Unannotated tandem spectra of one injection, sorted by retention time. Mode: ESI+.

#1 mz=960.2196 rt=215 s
158.9373: 60; 325.1982: 59; 339.1813: 688; 340.1841: 130; 341.1978: 721; 342.2006: 163; 343.2179: 89; 344.2163: 57; 385.2284: 53; 389.1781: 47; 644.0094: 1000; 645.0161: 140

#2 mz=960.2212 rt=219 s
90.9410: 71; 226.9337: 89; 325.2016: 60; 339.1817: 644; 340.1866: 134; 341.1974: 826; 357.1943: 227; 358.1933: 114; 429.8169: 51; 644.0089: 1000; 645.0106: 161

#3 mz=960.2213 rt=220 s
226.9317: 71; 323.1847: 52; 339.1803: 672; 340.1828: 180; 341.1988: 765; 342.2021: 203; 357.1942: 77; 644.0085: 1000; 645.0184: 130

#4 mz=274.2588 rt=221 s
84.9244: 75; 88.0400: 47; 102.0581: 29; 106.0521: 83; 156.8631: 24; 158.9024: 35; 166.9970: 21; 170.9005: 22; 174.9121: 29; 202.8534: 18; 212.9245: 24; 230.1214: 21; 256.2453: 212; 274.2587: 1000

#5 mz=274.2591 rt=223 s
70.0256: 41; 84.9247: 60; 88.0398: 118; 102.0588: 68; 106.0529: 91; 142.9776: 27; 147.0497: 23; 158.9018: 56; 174.8791: 24; 176.9173: 39; 192.9203: 65; 231.2337: 23; 256.2497: 186; 274.2593: 1000

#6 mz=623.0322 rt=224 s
331.9431: 97; 351.9481: 78; 353.9454: 53; 393.9634: 202; 413.9705: 144; 415.9650: 122; 455.9826: 143; 457.9778: 58; 475.9892: 220; 477.9847: 312; 540.0033: 864; 541.0063: 98; 558.0161: 280; 623.0313: 1000

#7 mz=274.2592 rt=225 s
70.0274: 37; 84.9238: 34; 88.0411: 80; 102.0595: 27; 106.0544: 123; 130.9757: 25; 158.8996: 26; 176.9126: 30; 210.9290: 19; 212.9223: 22; 256.2477: 142; 257.2467: 21; 258.2566: 19; 274.2587: 1000

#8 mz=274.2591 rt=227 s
70.0273: 40; 84.9243: 43; 88.0403: 113; 102.0584: 34; 106.0518: 69; 107.0534: 24; 130.9748: 26; 158.9088: 23; 230.2299: 77; 256.2485: 234; 257.2539: 38; 274.2588: 1000

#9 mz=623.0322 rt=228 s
289.9297: 77; 331.9404: 79; 351.9508: 66; 393.9625: 219; 413.9697: 117; 415.9660: 127; 455.9812: 165; 457.9776: 41; 475.9902: 181; 477.9853: 293; 540.0039: 899; 541.0072: 106; 558.0153: 263; 623.0317: 1000

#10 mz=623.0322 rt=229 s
289.9294: 53; 331.9411: 100; 351.9496: 81; 353.9442: 57; 393.9625: 198; 413.9717: 113; 415.9646: 119; 455.9828: 167; 475.9893: 178; 477.9838: 358; 540.0038: 784; 541.0057: 108; 558.0161: 307; 623.0323: 1000

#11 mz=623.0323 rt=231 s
289.9284: 64; 331.9421: 94; 351.9509: 87; 393.9631: 193; 413.9700: 158; 415.9658: 106; 455.9812: 179; 457.9784: 58; 475.9899: 203; 477.9846: 395; 540.0038: 926; 541.0060: 116; 558.0146: 321; 623.0311: 1000

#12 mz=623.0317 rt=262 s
289.9293: 56; 331.9425: 90; 351.9492: 76; 393.9615: 198; 413.9688: 144; 415.9655: 129; 455.9814: 181; 457.9753: 53; 475.9890: 197; 477.9843: 378; 540.0036: 945; 541.0059: 101; 558.0142: 327; 623.0319: 1000

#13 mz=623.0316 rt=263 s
331.9420: 80; 351.9500: 67; 393.9630: 182; 413.9688: 99; 415.9656: 100; 455.9820: 170; 457.9756: 54; 475.9890: 186; 477.9845: 267; 478.9854: 42; 540.0030: 790; 541.0074: 100; 558.0145: 261; 623.0312: 1000

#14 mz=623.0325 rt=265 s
289.9287: 62; 331.9422: 118; 351.9500: 63; 393.9634: 188; 413.9709: 142; 415.9655: 107; 455.9822: 170; 457.9792: 51; 475.9896: 197; 477.9865: 355; 540.0031: 873; 541.0074: 80; 558.0143: 260; 623.0306: 1000

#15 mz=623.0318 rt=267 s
289.9293: 46; 331.9423: 90; 351.9503: 88; 393.9637: 180; 395.9556: 59; 413.9680: 99; 415.9649: 98; 455.9820: 140; 475.9901: 182; 477.9847: 301; 540.0039: 778; 541.0063: 100; 558.0146: 261; 623.0314: 1000

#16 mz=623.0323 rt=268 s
289.9293: 72; 331.9442: 123; 351.9493: 75; 393.9633: 175; 413.9698: 103; 415.9650: 125; 455.9802: 151; 457.9787: 61; 475.9898: 197; 477.9849: 332; 540.0034: 843; 541.0054: 92; 558.0139: 267; 623.0316: 1000

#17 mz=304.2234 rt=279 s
70.0275: 57; 88.0416: 80; 93.0365: 86; 95.0161: 51; 95.0513: 52; 106.0542: 121; 107.0535: 57; 121.0702: 90; 131.0581: 51; 132.0614: 51; 135.0871: 53; 159.0956: 67; 284.2820: 261; 302.2912: 1000

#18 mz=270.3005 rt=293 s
84.9233: 13; 100.0791: 12; 102.0933: 20; 130.9741: 16; 145.0199: 12; 150.9146: 11; 173.1092: 18; 178.9107: 14; 184.1829: 22; 186.1989: 253; 187.2032: 29; 206.9065: 11; 210.1134: 11; 270.3000: 1000

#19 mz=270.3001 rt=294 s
85.0659: 9; 102.0947: 46; 148.9850: 6; 184.1831: 26; 186.2002: 296; 187.2054: 20; 188.8943: 7; 226.2350: 11; 270.3004: 1000

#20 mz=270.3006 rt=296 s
84.9254: 8; 102.0948: 31; 132.9020: 8; 132.9874: 8; 144.8995: 9; 155.0585: 10; 160.8986: 7; 174.8768: 8; 184.1843: 30; 186.1990: 291; 187.2031: 42; 188.8958: 9; 226.2293: 9; 270.3004: 1000

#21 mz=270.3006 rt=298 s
91.0189: 12; 102.0962: 15; 105.0370: 14; 130.9715: 23; 132.9028: 12; 150.9122: 14; 151.0161: 14; 158.9062: 15; 164.0961: 14; 184.1826: 31; 186.1994: 352; 187.2014: 19; 234.9151: 13; 270.2999: 1000

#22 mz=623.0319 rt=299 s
289.9294: 61; 331.9421: 90; 351.9489: 89; 393.9624: 179; 413.9696: 117; 415.9652: 91; 455.9809: 163; 457.9753: 52; 475.9894: 169; 477.9850: 309; 540.0042: 856; 541.0050: 92; 558.0177: 284; 623.0327: 1000

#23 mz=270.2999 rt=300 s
84.9249: 27; 102.0937: 50; 113.9562: 20; 119.0572: 33; 130.9719: 39; 132.8994: 19; 148.0631: 34; 160.8977: 21; 186.1980: 214; 188.8957: 30; 194.9258: 27; 224.9193: 22; 254.2300: 22; 270.3006: 1000

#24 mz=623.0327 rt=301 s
289.9282: 55; 331.9426: 93; 351.9498: 72; 353.9457: 44; 393.9641: 175; 413.9713: 96; 415.9659: 92; 455.9836: 145; 475.9891: 166; 477.9874: 281; 540.0038: 827; 541.0078: 103; 558.0160: 229; 623.0324: 1000

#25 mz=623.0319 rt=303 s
289.9292: 48; 331.9423: 111; 351.9491: 64; 393.9621: 217; 413.9686: 139; 415.9643: 126; 455.9819: 216; 457.9764: 63; 475.9894: 241; 477.9842: 351; 540.0035: 927; 541.0057: 110; 558.0143: 287; 623.0320: 1000

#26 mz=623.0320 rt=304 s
289.9295: 62; 331.9431: 87; 351.9494: 68; 393.9633: 183; 413.9708: 104; 415.9649: 113; 455.9822: 149; 457.9767: 46; 475.9900: 180; 477.9837: 306; 540.0043: 817; 541.0082: 101; 558.0157: 292; 623.0330: 1000

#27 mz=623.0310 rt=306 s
331.9427: 90; 351.9503: 88; 393.9609: 188; 413.9703: 122; 415.9652: 120; 455.9824: 154; 457.9789: 70; 475.9881: 204; 477.9844: 371; 478.9871: 59; 540.0032: 812; 541.0065: 91; 558.0143: 295; 623.0314: 1000

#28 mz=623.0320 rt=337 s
289.9319: 52; 331.9429: 98; 351.9520: 81; 393.9621: 168; 413.9714: 135; 415.9651: 128; 455.9824: 190; 457.9784: 62; 475.9899: 210; 477.9858: 301; 540.0041: 828; 541.0073: 73; 558.0138: 271; 623.0312: 1000

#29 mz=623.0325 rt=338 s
289.9303: 63; 331.9431: 90; 351.9510: 86; 393.9623: 178; 413.9719: 145; 415.9651: 129; 455.9817: 198; 457.9765: 65; 475.9901: 162; 477.9851: 342; 540.0037: 777; 541.0069: 92; 558.0160: 275; 623.0320: 1000

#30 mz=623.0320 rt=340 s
289.9285: 87; 331.9448: 126; 351.9488: 74; 393.9626: 214; 413.9694: 118; 415.9662: 144; 455.9818: 232; 475.9882: 208; 477.9841: 342; 478.9859: 57; 540.0045: 980; 541.0071: 102; 558.0147: 283; 623.0308: 1000

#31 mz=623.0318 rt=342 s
289.9292: 69; 331.9420: 100; 351.9485: 72; 393.9625: 195; 413.9709: 122; 415.9667: 128; 455.9824: 184; 457.9758: 60; 475.9885: 236; 477.9858: 358; 540.0038: 847; 541.0040: 99; 558.0166: 271; 623.0313: 1000

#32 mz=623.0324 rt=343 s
289.9281: 61; 331.9417: 83; 351.9487: 80; 393.9619: 187; 413.9704: 133; 415.9657: 103; 455.9831: 153; 457.9771: 56; 475.9885: 169; 477.9851: 329; 540.0035: 849; 541.0046: 102; 558.0142: 274; 623.0313: 1000

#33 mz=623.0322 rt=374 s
289.9284: 69; 331.9423: 130; 351.9483: 88; 393.9624: 173; 413.9687: 129; 415.9654: 120; 455.9824: 168; 457.9772: 44; 475.9904: 143; 477.9856: 289; 540.0040: 881; 541.0032: 89; 558.0153: 298; 623.0316: 1000

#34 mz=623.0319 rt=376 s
269.9213: 48; 331.9441: 99; 351.9493: 62; 393.9627: 181; 413.9702: 115; 415.9659: 126; 455.9837: 159; 457.9763: 53; 475.9897: 195; 477.9839: 300; 540.0043: 805; 541.0087: 102; 558.0146: 311; 623.0326: 1000

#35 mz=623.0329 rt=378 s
331.9416: 90; 351.9521: 79; 353.9461: 60; 373.9528: 52; 393.9619: 180; 413.9716: 134; 415.9644: 110; 455.9834: 169; 475.9891: 232; 477.9850: 276; 540.0026: 856; 541.0058: 100; 558.0139: 299; 623.0317: 1000

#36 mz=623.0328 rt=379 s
269.9218: 60; 331.9431: 79; 351.9493: 84; 393.9630: 187; 413.9687: 122; 415.9646: 121; 455.9819: 167; 457.9792: 57; 475.9896: 173; 477.9857: 366; 540.0046: 871; 541.0080: 92; 558.0162: 295; 623.0320: 1000

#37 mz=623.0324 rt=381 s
289.9287: 43; 331.9420: 117; 351.9483: 53; 393.9627: 174; 413.9707: 99; 415.9667: 97; 455.9828: 174; 457.9753: 57; 475.9888: 140; 477.9846: 280; 540.0030: 772; 541.0048: 95; 558.0140: 259; 623.0312: 1000

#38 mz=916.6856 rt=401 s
104.0744: 216; 158.9400: 47; 184.0516: 152; 339.1822: 54; 492.3839: 61; 510.3882: 347; 511.3923: 141; 519.2576: 48; 530.5280: 47; 548.5370: 105; 549.5363: 58; 572.3391: 59; 587.5432: 65; 916.6853: 1000

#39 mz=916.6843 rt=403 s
104.0752: 482; 184.0539: 221; 226.9347: 72; 510.3907: 574; 511.3872: 152; 548.5361: 53; 549.5511: 86; 572.3379: 73; 898.6582: 103; 899.6724: 55; 916.6827: 1000

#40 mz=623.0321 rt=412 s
289.9295: 65; 331.9413: 89; 351.9472: 47; 393.9643: 221; 413.9711: 105; 415.9657: 115; 455.9816: 179; 457.9759: 70; 475.9892: 193; 477.9838: 367; 540.0038: 851; 541.0072: 96; 558.0140: 274; 623.0321: 1000

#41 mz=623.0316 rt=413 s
289.9292: 65; 331.9428: 102; 351.9501: 73; 393.9626: 174; 413.9714: 108; 415.9664: 123; 455.9831: 131; 457.9776: 48; 475.9888: 173; 477.9852: 307; 540.0035: 793; 541.0072: 92; 558.0154: 271; 623.0316: 1000

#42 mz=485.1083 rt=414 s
86.0629: 21; 90.9401: 25; 166.9965: 21; 192.8655: 21; 196.9594: 23; 256.8954: 24; 324.8771: 21; 485.1103: 1000

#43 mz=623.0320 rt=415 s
290.9131: 46; 331.9421: 110; 351.9520: 52; 353.9448: 49; 393.9634: 206; 413.9674: 113; 415.9645: 100; 455.9829: 143; 475.9892: 165; 477.9850: 348; 540.0041: 822; 541.0064: 104; 558.0172: 236; 623.0317: 1000

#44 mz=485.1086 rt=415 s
226.9292: 22; 453.2135: 21; 485.1089: 1000

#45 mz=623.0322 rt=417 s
289.9301: 71; 331.9435: 99; 351.9510: 65; 393.9630: 193; 413.9695: 130; 415.9652: 106; 455.9827: 165; 457.9792: 54; 475.9904: 190; 477.9848: 348; 540.0031: 858; 541.0070: 98; 558.0145: 287; 623.0325: 1000

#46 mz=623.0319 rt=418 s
269.9206: 67; 331.9429: 90; 351.9494: 69; 353.9446: 48; 393.9633: 163; 413.9704: 131; 415.9664: 132; 455.9825: 170; 475.9892: 215; 477.9839: 305; 540.0032: 790; 541.0070: 94; 558.0139: 266; 623.0330: 1000

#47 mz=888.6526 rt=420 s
104.0741: 261; 184.0516: 174; 226.9341: 95; 357.1949: 55; 482.3577: 289; 502.4921: 85; 510.3880: 256; 511.3867: 90; 518.4939: 79; 520.5006: 108; 521.5042: 67; 870.6330: 87; 871.6379: 56; 888.6567: 1000

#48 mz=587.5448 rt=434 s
212.9251: 53; 519.2540: 48; 587.5503: 1000

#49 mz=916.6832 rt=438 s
104.0745: 555; 148.9082: 49; 184.0516: 203; 226.9308: 52; 350.0343: 49; 492.3756: 66; 510.3847: 421; 511.3806: 106; 530.5272: 72; 548.5410: 113; 549.5455: 82; 898.6729: 121; 899.6943: 80; 916.6813: 1000

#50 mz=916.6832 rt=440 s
104.0748: 446; 140.0405: 42; 184.0497: 264; 226.9312: 120; 355.1712: 60; 368.0379: 44; 493.3761: 50; 510.3889: 482; 511.3919: 83; 548.5358: 128; 549.5394: 52; 572.3506: 68; 898.6764: 89; 916.6823: 1000

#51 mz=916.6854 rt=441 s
104.0750: 659; 166.0395: 61; 184.0504: 222; 226.9366: 76; 264.2545: 69; 339.1841: 62; 433.2978: 82; 510.3881: 686; 511.3963: 161; 530.5293: 73; 548.5358: 200; 549.5379: 84; 898.6783: 108; 916.6837: 1000

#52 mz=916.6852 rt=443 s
104.0739: 315; 184.0519: 217; 216.9024: 36; 226.9296: 58; 368.0446: 45; 510.3905: 508; 511.3922: 119; 530.5279: 36; 548.5430: 104; 572.3469: 50; 587.5419: 58; 898.6669: 74; 903.5825: 34; 916.6833: 1000

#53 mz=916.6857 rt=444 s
104.0752: 644; 105.0787: 64; 184.0504: 386; 492.3713: 88; 510.3882: 766; 511.3892: 237; 530.5199: 97; 548.5404: 175; 549.5464: 62; 572.3553: 115; 590.3550: 69; 898.6753: 102; 899.6709: 99; 916.6829: 1000

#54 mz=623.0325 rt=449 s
329.9474: 49; 331.9418: 80; 351.9506: 76; 393.9626: 163; 413.9715: 125; 415.9661: 131; 455.9833: 187; 457.9766: 77; 475.9882: 174; 477.9850: 335; 540.0031: 818; 541.0063: 122; 558.0144: 309; 623.0316: 1000

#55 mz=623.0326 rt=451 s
289.9284: 71; 331.9432: 134; 351.9496: 75; 393.9616: 186; 413.9704: 129; 415.9637: 118; 455.9821: 198; 457.9792: 49; 475.9892: 208; 477.9842: 349; 540.0044: 866; 541.0068: 98; 558.0149: 323; 623.0320: 1000

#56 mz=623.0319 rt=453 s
289.9273: 56; 331.9410: 86; 351.9493: 79; 393.9633: 176; 413.9699: 117; 415.9648: 96; 455.9825: 140; 457.9825: 49; 475.9902: 195; 477.9862: 340; 540.0035: 873; 541.0098: 94; 558.0128: 247; 623.0331: 1000

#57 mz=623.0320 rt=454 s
289.9296: 50; 331.9424: 81; 351.9484: 66; 353.9465: 44; 393.9630: 171; 413.9686: 125; 415.9666: 130; 455.9839: 157; 475.9896: 162; 477.9838: 330; 540.0034: 798; 541.0060: 99; 558.0136: 257; 623.0329: 1000

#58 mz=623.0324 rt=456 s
289.9290: 80; 331.9436: 97; 351.9520: 78; 393.9628: 248; 413.9709: 127; 415.9641: 108; 455.9821: 186; 457.9786: 60; 475.9877: 246; 477.9842: 315; 540.0043: 943; 541.0064: 110; 558.0161: 302; 623.0328: 1000

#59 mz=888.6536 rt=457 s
104.0735: 647; 184.0515: 305; 226.9315: 90; 264.2557: 77; 350.0298: 96; 482.3575: 215; 483.3615: 124; 502.4949: 92; 510.3862: 319; 520.5024: 202; 522.5139: 73; 544.3135: 65; 587.5542: 66; 888.6501: 1000

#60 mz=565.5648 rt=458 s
128.9229: 71; 158.9391: 70; 281.2777: 133; 282.2640: 686; 283.2722: 177; 299.2882: 103; 300.2935: 72; 309.3124: 114; 310.2987: 1000; 311.3029: 321; 327.3267: 211; 328.3278: 70; 384.8846: 67; 565.5570: 63

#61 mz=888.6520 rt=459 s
104.0755: 618; 140.0405: 56; 184.0522: 328; 200.9286: 78; 350.0109: 68; 482.3534: 240; 482.8640: 51; 483.3603: 107; 510.3893: 241; 511.3964: 56; 520.5040: 268; 521.5009: 56; 587.5544: 58; 888.6515: 1000

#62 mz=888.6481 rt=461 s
104.0745: 532; 184.0516: 252; 368.0467: 94; 482.3547: 478; 483.3557: 108; 502.4904: 90; 510.3875: 300; 511.3942: 117; 520.5037: 182; 544.3196: 67; 545.3115: 64; 870.6354: 121; 871.6561: 65; 888.6523: 1000

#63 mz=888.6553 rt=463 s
104.0733: 430; 105.0780: 64; 184.0515: 308; 482.3549: 271; 483.3585: 47; 502.4976: 63; 503.4986: 75; 510.3870: 179; 511.3898: 188; 520.5089: 104; 545.3077: 45; 587.5516: 121; 870.6494: 57; 888.6492: 1000

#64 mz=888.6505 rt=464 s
104.0748: 632; 184.0507: 287; 200.9300: 108; 408.3195: 54; 482.3556: 386; 483.3534: 160; 502.4893: 79; 510.3878: 333; 518.5094: 90; 520.5068: 178; 588.5495: 65; 870.6420: 188; 871.6327: 93; 888.6473: 1000

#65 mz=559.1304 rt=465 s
128.9233: 29; 158.9402: 24; 288.8314: 20; 288.9048: 24; 559.1299: 1000

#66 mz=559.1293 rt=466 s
90.9430: 9; 128.9206: 9; 158.9468: 8; 428.1812: 9; 559.1293: 1000

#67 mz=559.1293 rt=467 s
559.1292: 1000; 559.4016: 5; 559.5239: 9

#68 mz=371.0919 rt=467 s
167.0302: 265; 184.8669: 133; 266.9856: 338; 267.9870: 122; 268.9623: 301; 281.0349: 320; 282.0362: 128; 283.0141: 205; 284.9955: 1000; 285.9981: 199; 286.9977: 134; 299.0500: 360; 355.0641: 107; 369.1964: 107

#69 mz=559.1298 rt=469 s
182.8698: 18; 194.9232: 17; 216.9057: 16; 224.0514: 21; 226.9355: 16; 356.8228: 19; 499.0640: 17; 559.1274: 1000

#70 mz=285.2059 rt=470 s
69.0315: 345; 88.0434: 310; 98.0342: 292; 102.0579: 371; 109.0683: 576; 133.0709: 489; 143.0585: 345; 145.0747: 1000; 147.0958: 371; 156.8663: 322; 157.0727: 402; 161.1078: 337; 175.0898: 299; 211.1279: 322

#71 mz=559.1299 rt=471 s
90.9443: 32; 184.8664: 39; 194.9123: 21; 220.9175: 29; 559.1282: 1000

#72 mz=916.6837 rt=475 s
104.0752: 411; 184.0509: 244; 368.0434: 65; 510.3870: 653; 511.3893: 166; 512.3987: 82; 530.5261: 81; 548.5422: 106; 549.5458: 50; 572.3481: 61; 587.5518: 36; 898.6730: 83; 899.6825: 66; 916.6856: 1000

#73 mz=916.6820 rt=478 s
86.0646: 56; 104.0749: 462; 184.0508: 362; 492.3779: 102; 510.3893: 735; 511.3948: 229; 512.3964: 119; 530.5207: 69; 548.5372: 91; 549.5400: 58; 572.3509: 146; 898.6719: 89; 899.6758: 58; 916.6838: 1000

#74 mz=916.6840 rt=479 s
104.0745: 494; 158.9379: 37; 184.0507: 228; 226.9287: 34; 492.3726: 59; 510.3902: 495; 511.3917: 104; 548.5557: 45; 549.5351: 55; 572.3397: 80; 573.3568: 32; 898.6703: 50; 899.6751: 58; 916.6850: 1000

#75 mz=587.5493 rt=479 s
128.9227: 39; 200.9305: 38; 381.3011: 34; 465.2458: 31; 558.0178: 31; 585.4436: 35; 587.5479: 1000

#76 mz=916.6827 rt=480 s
86.0630: 38; 104.0743: 497; 184.0509: 271; 226.9385: 41; 510.3395: 42; 510.3899: 464; 511.3973: 202; 548.5351: 51; 549.5355: 45; 572.3455: 74; 573.3465: 35; 735.2369: 36; 898.6613: 62; 916.6824: 1000

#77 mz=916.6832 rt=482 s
104.0743: 380; 105.0735: 40; 184.0510: 267; 226.9344: 41; 407.2705: 29; 492.3772: 84; 510.3895: 402; 511.3978: 113; 548.5397: 101; 572.3394: 51; 572.3747: 39; 898.6694: 54; 899.6838: 37; 916.6817: 1000

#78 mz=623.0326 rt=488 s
289.9304: 56; 331.9420: 94; 351.9479: 59; 393.9633: 185; 413.9711: 126; 415.9653: 124; 455.9828: 180; 457.9800: 47; 475.9905: 169; 477.9861: 313; 540.0038: 851; 541.0092: 120; 558.0170: 282; 623.0316: 1000

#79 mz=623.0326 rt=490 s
289.9285: 54; 331.9434: 80; 351.9496: 59; 393.9612: 181; 413.9691: 135; 415.9664: 97; 455.9813: 181; 457.9767: 62; 475.9901: 187; 477.9854: 291; 540.0040: 836; 541.0097: 103; 558.0161: 271; 623.0322: 1000

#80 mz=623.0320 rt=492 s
289.9288: 65; 331.9437: 102; 351.9479: 78; 393.9625: 159; 413.9706: 142; 415.9640: 116; 455.9822: 152; 457.9791: 56; 475.9913: 158; 477.9845: 306; 540.0039: 879; 541.0071: 139; 558.0131: 291; 623.0316: 1000

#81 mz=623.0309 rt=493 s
289.9284: 79; 331.9440: 92; 351.9517: 63; 353.9456: 62; 393.9622: 177; 413.9713: 127; 415.9673: 129; 455.9820: 170; 475.9891: 216; 477.9862: 324; 540.0029: 858; 541.0076: 113; 558.0153: 278; 623.0314: 1000

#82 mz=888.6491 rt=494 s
104.0735: 360; 184.0517: 281; 365.1981: 54; 482.3572: 356; 483.3634: 122; 510.3858: 328; 511.3979: 95; 520.5058: 100; 544.3235: 60; 701.6157: 64; 870.6345: 168; 871.6388: 149; 872.6538: 68; 888.6478: 1000

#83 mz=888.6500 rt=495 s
104.0743: 258; 166.0395: 72; 184.0512: 319; 368.0348: 64; 464.3435: 59; 482.3547: 273; 510.3854: 391; 511.3927: 104; 520.5104: 68; 544.3124: 67; 701.6096: 68; 870.6327: 85; 871.6397: 77; 888.6513: 1000

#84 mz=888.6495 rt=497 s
104.0748: 391; 184.0499: 203; 482.3600: 244; 483.3591: 58; 510.3911: 280; 511.3912: 90; 520.5006: 98; 544.3168: 112; 701.6096: 132; 702.6189: 64; 870.6400: 66; 871.6481: 53; 872.6527: 49; 888.6501: 1000

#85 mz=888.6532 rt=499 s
104.0741: 396; 184.0514: 271; 226.9349: 70; 482.3554: 313; 483.3546: 99; 502.4961: 75; 510.3878: 377; 511.3808: 134; 520.5014: 71; 521.5248: 70; 562.3301: 68; 701.6000: 94; 870.6431: 80; 888.6447: 1000

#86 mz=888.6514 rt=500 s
104.0739: 441; 184.0514: 300; 226.9349: 77; 482.3569: 322; 483.3579: 160; 492.3839: 92; 510.3908: 285; 511.3948: 153; 518.4911: 96; 520.5092: 89; 701.6020: 91; 702.6132: 83; 870.6426: 88; 888.6512: 1000

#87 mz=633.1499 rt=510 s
80.9137: 18; 158.9386: 18; 184.8660: 21; 284.9912: 21; 294.8669: 13; 299.0539: 18; 314.1855: 16; 346.7763: 15; 357.0632: 25; 358.0519: 14; 633.1506: 1000

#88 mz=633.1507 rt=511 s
184.8653: 16; 223.0452: 7; 227.0238: 6; 284.8019: 5; 294.8527: 9; 355.0550: 7; 356.0625: 9; 357.0559: 7; 361.0205: 5; 633.1498: 1000

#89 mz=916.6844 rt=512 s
104.0740: 351; 184.0503: 186; 398.2688: 44; 492.3796: 110; 510.3913: 448; 511.3971: 199; 530.5317: 36; 548.5375: 93; 572.3469: 83; 573.3439: 53; 633.1642: 43; 898.6638: 90; 899.6691: 67; 916.6835: 1000

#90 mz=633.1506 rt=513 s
223.0423: 18; 286.8006: 18; 346.7755: 22; 357.0589: 24; 362.8447: 21; 624.3689: 17; 633.1489: 1000

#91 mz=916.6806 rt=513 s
104.0742: 368; 105.0764: 54; 166.0376: 41; 184.0513: 343; 328.3328: 42; 352.7871: 40; 492.3829: 94; 510.3885: 539; 511.3854: 146; 518.6832: 42; 548.5386: 76; 572.3468: 127; 898.6668: 103; 916.6834: 1000

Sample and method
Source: Sarcophyton glaucum
Instrument: maXis
Run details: strain: S. glaucum clade F; setting: KB Channel; material: soft coral crude extract; extract: dichloromethane-methanol (1:1); method: C18 reverse phase, ESI positive, maXis; latitude and longitude as deposited: 7.31 N, 134.52 E
Data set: Sarcophyton coral samples from Palau
Keywords: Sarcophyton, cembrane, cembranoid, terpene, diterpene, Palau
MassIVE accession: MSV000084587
